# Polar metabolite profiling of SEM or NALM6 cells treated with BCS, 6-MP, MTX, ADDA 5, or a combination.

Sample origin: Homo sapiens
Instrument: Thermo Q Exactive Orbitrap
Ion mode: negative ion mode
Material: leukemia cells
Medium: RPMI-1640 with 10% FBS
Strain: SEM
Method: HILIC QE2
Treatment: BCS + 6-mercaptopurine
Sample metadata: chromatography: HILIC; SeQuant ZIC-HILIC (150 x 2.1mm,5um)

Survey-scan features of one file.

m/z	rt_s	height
111.996	364	5.2e5
794.938	364	4.1e5
184.023	364	3.1e5
246.985	364	2.4e5
246.018	364	1.8e5
291.008	364	1.8e5
379.979	365	1.5e6
307.004	365	9.8e5
307.000	365	8.9e5
398.956	365	8.0e5
152.986	365	6.5e5
202.988	365	5.7e5
626.954	365	4.7e5
243.990	365	4.6e5
123.010	365	4.5e5
199.992	365	3.3e5
168.014	365	3.2e5
426.955	365	2.7e5
322.980	365	1.9e5
272.002	367	2.4e6
112.989	367	1.4e6
381.990	367	3.8e5
319.003	367	2.5e5
291.974	367	1.8e5
594.978	370	1.0e6
398.967	370	9.6e5
398.956	370	8.9e5
378.970	370	7.0e5
641.945	370	5.8e5
226.009	370	4.7e5
214.120	370	3.5e5
257.959	370	3.1e5
201.022	370	2.7e5
215.988	370	2.5e5
164.019	370	2.5e5
395.758	370	2.5e5
278.998	370	2.4e5
369.002	370	2.4e5
261.966	370	2.3e5
120.058	370	2.2e5
396.934	370	2.2e5
143.109	370	2.0e5
134.037	370	1.8e5
150.003	370	1.8e5
288.918	370	1.7e5
233.031	371	2.7e6
106.042	371	2.2e6
272.002	371	2.0e6
380.986	371	1.8e6
87.009	371	1.5e6
153.993	371	9.7e5
83.025	371	6.7e5
136.042	371	6.4e5
183.989	371	6.1e5
128.037	371	5.4e5
122.026	371	4.7e5
115.005	371	4.6e5
229.959	371	4.3e5
123.996	371	3.4e5
184.962	371	3.0e5
166.016	371	2.6e5
74.025	371	2.6e5
118.043	371	2.4e5
178.993	371	2.2e5
366.971	371	2.1e5
197.978	371	2.1e5
121.031	371	2.1e5
163.064	371	1.9e5
289.029	371	1.7e5
200.998	371	1.7e5
379.978	374	2.6e6
246.024	374	2.2e6
555.021	374	2.0e6
426.938	374	2.0e6
151.982	374	1.9e6
395.178	374	1.9e6
277.996	374	1.6e6
812.923	374	1.6e6
594.979	374	1.5e6
398.956	374	1.5e6
152.986	374	1.4e6
187.023	374	1.4e6
776.962	374	1.3e6
373.022	374	1.3e6
537.009	374	1.2e6
436.045	374	1.2e6
182.996	374	1.2e6
625.951	374	1.1e6
395.940	374	1.0e6
154.998	374	1.0e6
124.989	374	1.0e6
321.985	374	9.9e5
165.042	374	9.7e5
378.970	374	9.7e5
108.005	374	9.6e5
270.043	374	8.6e5
382.967	374	8.5e5
458.903	374	6.7e5
226.997	374	6.6e5
289.037	374	6.4e5
